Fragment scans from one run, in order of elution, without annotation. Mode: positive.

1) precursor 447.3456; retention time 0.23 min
140.0923:4 141.0965:80 149.0606:7 287.7948:4 289.1935:100 307.2085:41 370.8311:2 384.0093:2 401.8547:7 402.7832:2 404.2091:2 429.3108:7 431.2172:35

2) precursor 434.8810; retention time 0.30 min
208.8909:2 210.9003:9 213.0110:3 320.9097:40 322.8655:100 323.9152:2 324.8971:31 371.3260:3 372.2383:2 389.4088:2 390.2230:2 417.3567:3

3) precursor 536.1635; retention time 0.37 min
149.0444:62 167.0551:12 221.0835:10 223.0623:9 225.0418:3 239.0948:7 281.0502:76 299.0607:100 326.9651:3 341.0165:10 344.9751:21 355.0680:2 359.0273:15 415.0352:42

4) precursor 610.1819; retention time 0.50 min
149.0443:17 167.0555:4 221.0836:29 239.0941:15 266.9961:2 281.0498:15 285.0089:31 299.0610:18 344.9742:5 355.0688:100 400.9831:10 415.0356:10 418.9951:6

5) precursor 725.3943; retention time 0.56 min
333.3925:21 340.1031:21 351.3741:100 540.5889:16 593.2501:10 639.9619:16 640.7946:19 662.5198:9 664.7650:19 666.8319:10 680.6466:19 681.6974:13 707.0946:36 708.2844:97

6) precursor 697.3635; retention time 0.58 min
305.3802:22 340.0640:10 599.6505:11 608.6421:12 611.9662:21 612.9138:10 633.9783:20 635.4760:10 652.4380:8 676.9805:14 678.6281:21 679.4620:32 680.3642:100 694.2067:7

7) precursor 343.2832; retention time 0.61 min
100.9627:9 119.0535:22 143.0694:9 231.0388:100 240.2305:30 242.9967:44 258.8666:13 280.1667:8 282.9590:18 297.2512:7 302.0010:9 306.8805:8 325.0535:28 326.1576:16

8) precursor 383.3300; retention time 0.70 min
95.1190:13 128.9860:13 243.0603:15 247.2906:27 285.0564:18 297.8775:17 298.9261:19 320.3262:12 323.2941:25 327.0380:13 338.6815:51 347.0320:23 365.1081:100 366.1808:24

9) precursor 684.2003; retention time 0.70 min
149.0444:34 167.0544:7 221.0835:40 225.0421:36 239.0941:14 267.0002:7 281.0490:12 285.0079:17 299.0608:21 341.0163:68 355.0686:66 359.0276:100 400.9863:11 429.0877:33

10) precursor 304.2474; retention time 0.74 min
164.9507:27 187.1059:9 203.2026:7 203.9507:11 219.0439:11 231.8365:9 243.9792:7 246.0426:7 258.1246:15 259.0486:44 259.8392:6 260.7654:10 286.3043:11 287.1796:100

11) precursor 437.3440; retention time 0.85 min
98.9840:100 128.9532:32 210.9507:14 212.9467:16 269.9345:6 275.1799:6 370.9104:7

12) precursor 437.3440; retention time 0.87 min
211.0650:5 251.2814:3 277.1358:3 322.9697:32 323.9831:3 324.9101:33 326.9262:6 352.1042:4 353.0982:5 374.3008:8 392.2673:100 393.4788:4 419.2787:10 420.1180:3

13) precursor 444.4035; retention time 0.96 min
123.0632:11 326.7909:8 351.7717:7 358.9670:27 359.9114:15 381.3421:24 383.9933:10 385.8512:11 386.8797:18 399.1194:100 399.7307:24 400.7604:43 409.0002:8 426.7542:97

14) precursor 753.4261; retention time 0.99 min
340.0212:20 361.2858:14 379.2997:100 654.8239:13 665.6372:14 667.5938:15 668.8271:22 692.1584:16 695.5209:15 707.7100:15 708.4447:21 717.8123:14 735.1947:35 736.2896:40

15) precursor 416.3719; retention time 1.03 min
327.2113:6 328.2189:4 331.0032:9 331.7500:6 335.0230:5 342.9184:5 353.2468:18 358.8745:11 370.1063:6 371.1696:100 371.8613:7 372.7233:6 398.3282:12 399.1679:11

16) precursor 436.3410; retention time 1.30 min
98.9840:100 115.9496:4 128.9531:16 189.0954:4 209.9558:4 210.9491:28 212.9464:17 349.6622:5 431.0858:4

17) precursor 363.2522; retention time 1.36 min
99.0676:27 148.9271:26 247.1644:100 261.0609:2 265.1005:21 321.0099:2 327.1018:2 345.0499:14 345.9886:5

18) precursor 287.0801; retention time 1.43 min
128.9441:3 159.1156:2 163.0083:3 177.0402:100 188.8607:2 224.9600:4 227.2227:4 241.7668:15 243.9197:3 246.0810:2 269.1493:14 270.1944:3

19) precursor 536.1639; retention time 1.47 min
128.9531:3 149.0445:55 167.0551:15 221.0831:13 223.0626:11 225.0405:3 239.0942:5 281.0502:73 299.0607:100 326.9658:5 341.0173:9 344.9749:21 359.0275:14 415.0352:45

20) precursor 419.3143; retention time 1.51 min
127.0376:64 149.0093:16 166.9756:6 221.1420:3 275.1510:100 293.1408:37 334.9391:6 361.0032:3 373.0723:3 374.0064:4 374.8871:4 383.7994:3 401.1642:15 402.2884:8

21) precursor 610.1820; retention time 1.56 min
128.9540:2 149.0444:18 167.0555:4 221.0837:29 225.0427:3 239.0942:14 281.0506:14 285.0085:26 299.0606:18 344.9742:4 355.0689:100 400.9828:11 415.0363:8 418.9922:7

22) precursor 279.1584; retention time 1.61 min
148.9204:25 161.1641:3 163.0065:2 166.9830:11 182.1033:2 205.0201:100 235.2746:2 238.0430:3 243.0583:5 261.1805:18 262.2007:3

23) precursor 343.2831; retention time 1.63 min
101.1160:7 119.0593:27 231.1402:100 240.2688:18 243.0093:30 258.9673:7 280.2447:9 283.7726:17 284.8773:18 297.7291:10 298.8422:39 300.8508:8 320.0324:7 325.2246:52

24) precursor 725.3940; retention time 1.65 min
237.2055:16 333.3292:29 340.0865:27 351.3710:100 604.6622:14 627.0427:13 638.4491:24 639.4886:20 640.5652:47 680.9252:41 681.9734:14 706.8834:23 707.5406:50 708.3792:76

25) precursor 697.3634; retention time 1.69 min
323.3023:100 339.9468:20 496.4079:9 512.3868:24 528.9715:9 599.4411:31 611.7133:16 612.9703:31 652.5599:37 653.6075:14 665.6005:13 679.0526:76 679.9147:61 680.5223:72

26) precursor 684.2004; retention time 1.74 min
149.0443:32 194.2205:6 221.0829:47 225.0413:24 239.0932:17 281.0491:10 285.0094:24 299.0619:11 341.0173:59 355.0685:69 359.0272:100 400.9836:9 418.9921:8 429.0871:33

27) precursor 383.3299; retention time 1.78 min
161.0804:8 211.1342:8 225.1903:14 247.2704:23 253.2792:7 257.1974:7 285.0432:16 297.9298:13 298.9572:15 327.1710:8 337.9228:38 338.8447:10 365.1784:100 366.3694:19

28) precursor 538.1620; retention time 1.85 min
280.9527:9 282.0186:3 282.9809:12 452.7211:5 505.1000:37 519.9716:4 521.1263:100

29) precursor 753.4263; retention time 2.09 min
339.8911:53 379.3662:100 568.5268:34 667.7365:31 668.8188:49 671.5217:31 690.6017:59 692.5760:23 708.4227:51 709.2773:47 721.6578:23 734.8754:38 735.6577:60 736.3318:78

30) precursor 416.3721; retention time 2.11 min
311.0968:4 329.0836:5 330.9840:15 331.9694:10 335.1777:7 343.3647:8 353.2109:19 358.8188:5 371.2588:100 372.0277:5 373.1037:5 381.1439:5 398.0881:13 399.2345:27

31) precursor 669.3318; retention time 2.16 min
295.2240:30 484.4299:36 583.8223:14 584.8112:31 588.8979:16 592.8189:13 607.7065:12 610.6434:23 611.5732:12 624.7664:50 633.7278:12 646.7286:11 650.9918:59 652.0972:100

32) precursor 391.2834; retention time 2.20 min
71.0949:9 113.0792:32 148.9593:91 166.9662:19 260.9887:25 279.0915:100

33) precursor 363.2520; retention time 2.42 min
99.1040:22 149.0153:18 247.0346:100 265.0861:18 304.9067:3 344.9315:17 345.9358:2

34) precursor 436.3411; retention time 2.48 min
98.9841:100 128.9534:21 136.1077:4 153.8052:5 162.8333:5 210.9498:31 212.9459:14 252.2035:4 258.7193:5 357.0225:5 408.4073:5 424.8824:5 424.9347:4

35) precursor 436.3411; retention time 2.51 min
322.9042:17 323.9270:7 324.9258:14 326.9413:4 350.9043:2 391.1934:100 391.8358:6 418.0577:4 427.8072:3

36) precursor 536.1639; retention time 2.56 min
149.0445:68 167.0551:14 221.0837:12 223.0629:9 225.0420:4 239.0945:6 281.0504:81 299.0610:100 326.9637:5 341.0147:7 344.9758:24 359.0280:16 415.0355:46 519.0758:2

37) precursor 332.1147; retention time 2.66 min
171.0925:2 188.9969:100 287.0092:28 290.2668:18 296.1864:3 314.1447:7 315.1681:7

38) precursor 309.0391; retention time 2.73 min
117.0083:12 165.8950:100 175.0583:6 179.0399:4 179.9210:5 189.0297:11 239.2611:3 249.1289:11 251.2758:4 263.1064:16 264.0171:65 265.0403:4 273.1558:8 291.0709:48

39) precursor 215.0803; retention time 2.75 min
69.0544:9 99.0278:8 115.1058:8 117.1350:89 127.0952:38 141.0792:12 155.0527:12 157.8005:23 159.0392:8 169.1895:14 170.1201:16 187.0208:34 197.1975:100 198.1379:47

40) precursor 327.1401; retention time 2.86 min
133.0482:15 137.0010:6 174.9320:7 177.0527:12 221.0788:5 227.1234:5 250.9819:100 267.2699:8 269.0862:48 283.1035:6 291.3040:6 309.2215:44 310.1498:8 318.2791:4

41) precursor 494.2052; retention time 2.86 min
124.0846:3 179.7799:3 184.0737:6 204.1349:3 275.0748:4 337.0221:27 377.2978:4 393.0853:100 449.1482:16

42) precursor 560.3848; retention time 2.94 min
291.0723:20 292.0115:21 415.2375:8 445.3689:8 479.3366:13 487.2840:15 497.2597:35 504.1107:6 514.3078:13 515.2503:59 528.2681:14 542.2753:60 543.2963:100 552.0788:10

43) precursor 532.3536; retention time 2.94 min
319.1086:4 375.1710:100 431.2336:80 487.2960:28 532.3538:5

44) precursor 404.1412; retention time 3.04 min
182.1990:12 240.1354:12 269.0254:16 279.0824:14 341.3000:16 348.3215:17 358.0209:15 359.1270:17 360.0201:12 369.1509:24 372.2288:21 385.2133:20 386.1978:100 387.1802:46

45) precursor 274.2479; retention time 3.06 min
139.0572:65 142.0695:100 184.1323:24 196.1116:43 211.1313:13

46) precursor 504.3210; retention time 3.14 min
441.2605:2 459.2509:78 486.6505:11 487.3246:100 488.2577:2

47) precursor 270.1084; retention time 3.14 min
136.0615:100 137.0649:31 138.0616:9 138.0677:9 270.1084:35

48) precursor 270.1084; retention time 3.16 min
136.0021:100 136.9880:50 138.0096:20 252.0840:4

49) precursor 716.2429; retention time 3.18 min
267.9838:100 531.6136:13 612.2849:15 618.0421:13 620.4852:22 653.6919:17 662.9139:15 681.1815:15 684.4208:20 693.1494:15 697.6989:20 698.4329:55 699.6184:92 707.9901:33

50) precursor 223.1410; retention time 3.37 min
151.2148:4 153.2790:7 195.2335:11 205.2821:100

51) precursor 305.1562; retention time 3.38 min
109.0150:9 173.1284:16 174.0066:16 189.1325:8 222.9917:17 234.0843:17 240.9662:8 245.0739:87 247.1400:16 257.0952:12 273.2065:34 287.1031:66 287.9896:100 303.1370:26

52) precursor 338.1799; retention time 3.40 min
174.0410:100 192.0125:28 194.1997:23 221.1232:62 250.2606:15 256.1188:68 257.0476:77 264.7184:23 270.0886:37 277.0405:18 295.0960:26 296.1332:32 306.0980:45 320.1059:37

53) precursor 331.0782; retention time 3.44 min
120.9274:11 175.0878:12 227.1067:19 233.2161:18 239.0748:15 249.1091:100 253.0131:66 255.0770:44 257.0713:17 270.1063:15 271.0655:90 272.2436:14 299.2313:61 313.3325:60

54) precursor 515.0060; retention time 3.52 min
386.0121:16 413.0913:15 413.9104:18 419.0004:14 433.2862:27 441.0457:19 454.8932:14 470.4372:24 471.1125:39 484.4460:32 497.0725:100 498.1560:54 499.7956:15 505.8960:22

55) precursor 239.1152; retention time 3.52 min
109.1023:9 124.0383:7 125.0152:18 126.0184:9 133.0855:100 172.2069:7 180.0647:34 191.9755:8 193.1577:9 196.9843:18 207.0576:8 208.0597:58 221.0917:66 221.1513:8

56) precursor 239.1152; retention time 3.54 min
89.0392:34 127.0445:6 133.0195:100 151.0535:14 163.0804:6 177.0508:47 179.0632:10 181.0388:6 193.1461:11 195.0600:10 203.0838:6 211.1640:6 221.1657:78 222.1366:16

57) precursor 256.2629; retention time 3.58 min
136.0524:18 177.2057:7 181.1516:8 183.9427:9 186.0948:9 200.2489:8 211.1328:23 212.1074:12 214.2407:9 220.2581:20 221.1590:23 224.0786:27 238.1427:100 239.0677:70

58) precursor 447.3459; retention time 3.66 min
99.0928:12 141.0632:61 149.0269:11 289.0625:100 291.0767:2 293.1817:2 307.1825:33 349.0326:5 361.7773:3 366.2133:3 426.9743:3 429.0561:13 430.0385:13 431.0949:39

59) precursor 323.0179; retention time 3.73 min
99.0108:8 193.1851:8 195.0388:8 207.1450:13 208.9907:17 210.9191:40 213.0277:9 223.1471:13 247.2619:6 256.1455:7 259.2328:8 277.2914:6 291.2782:7 305.0294:100

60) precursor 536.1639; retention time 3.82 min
149.0446:62 167.0550:14 221.0842:12 223.0626:11 225.0427:4 239.0943:5 281.0504:75 299.0612:100 326.9654:3 341.0168:10 344.9761:24 355.0681:3 359.0279:14 415.0356:43

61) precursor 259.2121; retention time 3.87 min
106.8522:94 119.9181:91 159.0283:100 208.0241:83 212.2632:84 247.7702:84

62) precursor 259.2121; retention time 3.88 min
143.0902:3 157.1907:2 158.8273:4 186.9363:15 188.1682:4 195.1556:20 200.9948:10 202.8730:5 212.0749:7 224.1335:7 231.1501:6 241.1660:100 241.9971:6

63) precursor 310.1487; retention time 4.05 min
194.1487:6 198.9158:5 205.1226:4 223.1264:10 224.9479:8 233.1115:9 247.1513:25 265.1001:12 265.9262:10 275.2235:39 278.0360:6 279.8587:8 292.1678:89 293.1492:100

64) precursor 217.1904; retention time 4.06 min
101.0593:5 111.0439:27 119.0851:5 133.1019:4 155.0697:100 157.1016:4 171.1168:5 173.0802:41 175.1111:6 217.1940:21

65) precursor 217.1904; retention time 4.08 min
130.1044:6 155.1374:18 156.1973:4 157.0793:3 171.0903:3 172.0707:100 173.1492:28 173.8743:2 175.1304:5 189.9286:3 199.0739:41 200.1129:5

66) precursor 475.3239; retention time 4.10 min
344.1820:5 371.2689:4 380.2672:5 387.2626:6 391.1570:4 394.2998:4 412.1863:10 415.1496:7 430.1646:5 440.1671:4 443.3795:6 457.1981:21 458.2017:100 466.6698:7

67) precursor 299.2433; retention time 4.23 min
139.0750:29 169.1008:30 214.0052:67 215.1052:35 215.1429:36 235.1471:28 239.1074:41 239.1812:35 253.1942:41 263.1815:24 265.1810:27 267.1755:68 281.1885:100 282.2067:52

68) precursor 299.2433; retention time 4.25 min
199.0828:41 206.0450:13 211.0191:15 217.1187:11 235.1060:19 239.1512:26 241.1486:48 251.0523:13 253.1875:18 255.1208:12 267.1184:54 271.1271:23 281.1980:78 282.2596:100

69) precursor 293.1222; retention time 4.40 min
123.1483:12 137.0444:26 171.0675:11 193.1397:88 209.2361:6 230.1245:6 243.3069:15 247.2314:6 257.0515:7 258.2620:19 261.1472:11 265.1853:9 275.1721:100 276.2130:39

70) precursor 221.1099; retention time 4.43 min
95.0139:8 99.1047:10 133.0983:23 134.0466:5 147.1432:25 150.1845:12 151.1409:9 163.0794:12 175.1667:40 183.2152:5 185.0802:26 191.1268:17 203.0914:100 204.1544:52

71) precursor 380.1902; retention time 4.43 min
159.0632:8 163.8521:6 177.0612:5 206.0550:8 221.1091:9 227.0396:6 235.0805:35 274.8249:5 348.2126:8 362.1797:100

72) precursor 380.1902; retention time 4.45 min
179.1125:4 195.1038:6 275.0546:22 285.1548:2 298.0540:3 317.1775:9 335.1927:7 338.2109:2 345.1300:4 348.1671:8 361.3115:9 362.2437:100 363.2520:10

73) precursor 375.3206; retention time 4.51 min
172.0587:100 212.1339:17 256.1293:3 290.0390:4 294.1913:51 305.2341:6 307.1906:8 312.2267:47 321.3055:4 330.0617:13 331.0164:4 339.2298:5 357.1642:22 358.2968:4

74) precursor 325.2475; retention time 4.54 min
178.1397:2 255.1056:6 262.1761:5 272.1512:25 273.1750:18 280.1899:2 290.1526:100 291.0948:9 307.2114:36 308.1565:72

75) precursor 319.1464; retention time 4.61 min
103.1077:10 183.1793:10 208.9007:31 221.1160:9 225.2701:9 234.1803:9 237.1839:9 240.0456:8 259.0346:24 273.2303:12 274.9529:18 283.1537:15 300.7048:16 301.3104:100

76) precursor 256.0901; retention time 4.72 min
184.1265:5 196.9434:7 207.0703:6 211.0113:33 220.1283:6 221.1993:2 224.1137:4 225.0191:19 237.1272:21 238.0644:100 239.2144:14

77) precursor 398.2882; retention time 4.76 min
166.9883:3 285.0832:3 313.0932:7 317.0989:9 317.7839:5 325.3505:7 335.2640:18 338.1175:4 340.2542:13 353.2415:100 363.4300:5 366.3788:4 380.2173:23 381.2408:15

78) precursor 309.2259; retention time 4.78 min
101.0323:3 115.1507:6 117.0587:59 175.0652:100 193.1171:24 226.1316:3 233.2130:37 234.1292:3 247.2309:3 249.0736:4 251.2306:24 267.2061:3 291.1361:50 292.2639:24

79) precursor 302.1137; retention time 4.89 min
144.0988:17 217.1359:11 227.0478:7 230.2012:9 231.1211:9 239.2201:14 241.2125:22 242.0685:31 249.1905:14 257.1128:36 270.0963:15 284.1619:100 285.1607:55 285.9433:8

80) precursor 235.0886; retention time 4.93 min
101.0896:16 119.0957:5 121.0384:5 137.1099:6 153.1490:6 161.1395:9 175.1615:28 176.9821:7 178.1435:6 189.2048:68 193.0943:10 199.2280:11 217.1266:100 218.1408:11

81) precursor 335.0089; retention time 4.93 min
128.9532:60 144.9271:43 160.0767:17 164.9205:33 181.8579:13 185.1272:14 221.1101:100 222.1136:82 223.1036:36 317.1648:20 317.2238:79

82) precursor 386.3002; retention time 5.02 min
101.1395:17 128.9543:28 159.1263:15 221.1080:31 301.9492:17 346.7459:18 350.2300:100 368.2177:16

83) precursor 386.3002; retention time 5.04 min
270.1413:9 283.2221:9 298.3518:15 300.8120:11 305.1770:7 310.1364:12 323.2154:61 325.8947:7 328.0723:34 341.1726:100 350.1669:56 354.2425:20 368.2532:80 369.1224:68

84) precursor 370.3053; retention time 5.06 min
284.8760:5 297.1670:6 307.1669:33 310.0997:10 311.1656:10 312.0743:6 325.2427:100 326.1752:5 327.2321:6 328.0799:14 338.3250:5 339.2859:5 352.1841:43 353.1991:39

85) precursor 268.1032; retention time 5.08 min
136.0073:100 222.1404:3 232.2550:2 250.1651:28 251.1454:26

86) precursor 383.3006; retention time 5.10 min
247.1543:20 255.1704:7 257.3149:8 267.2629:12 307.2505:8 310.3506:10 320.1177:8 323.0739:8 325.3411:60 338.2452:32 339.1058:10 351.3049:7 365.2850:100 366.2649:14

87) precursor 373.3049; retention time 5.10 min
111.0433:9 128.9527:8 171.1486:18 187.0959:30 202.0414:6 204.0561:14 220.2772:4 233.0832:100 290.0933:7 356.2258:5 357.1739:7 373.3085:20

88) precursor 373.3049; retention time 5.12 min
187.0587:10 233.0796:5 263.0988:5 290.0980:7 292.1724:9 306.1798:3 310.2807:43 313.1645:4 327.3767:4 328.2146:100 341.2012:7 355.2339:13 356.1740:10 357.1533:6

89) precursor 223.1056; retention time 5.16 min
106.9044:1 164.9573:22 177.0461:1 182.9675:1 205.0412:1 223.1053:100

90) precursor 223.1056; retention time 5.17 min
121.0448:9 125.0211:6 133.0598:5 159.0540:8 161.1015:7 163.0567:10 165.0683:9 177.0230:43 177.9418:7 181.0096:10 195.1119:17 205.0428:100 206.0575:57 207.0354:28

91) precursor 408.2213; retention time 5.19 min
99.0942:9 123.0638:8 250.7403:7 278.1976:7 323.0079:8 327.2990:5 345.0826:41 346.0817:6 350.2503:7 363.1620:93 373.2947:9 376.3393:8 390.1481:100 391.1559:26

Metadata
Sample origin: Mus musculus
Acquired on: LTQ Orbitrap Velos
Method: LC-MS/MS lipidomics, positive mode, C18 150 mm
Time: 2 days
Treatment: wild-type West Nile virus
Material: brain cortex
Strain: C57BL/6J
Extract: MPLEx chloroform/methanol, lipid phase
Dataset: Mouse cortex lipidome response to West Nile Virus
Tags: omics, lipidomics, WNV
Repository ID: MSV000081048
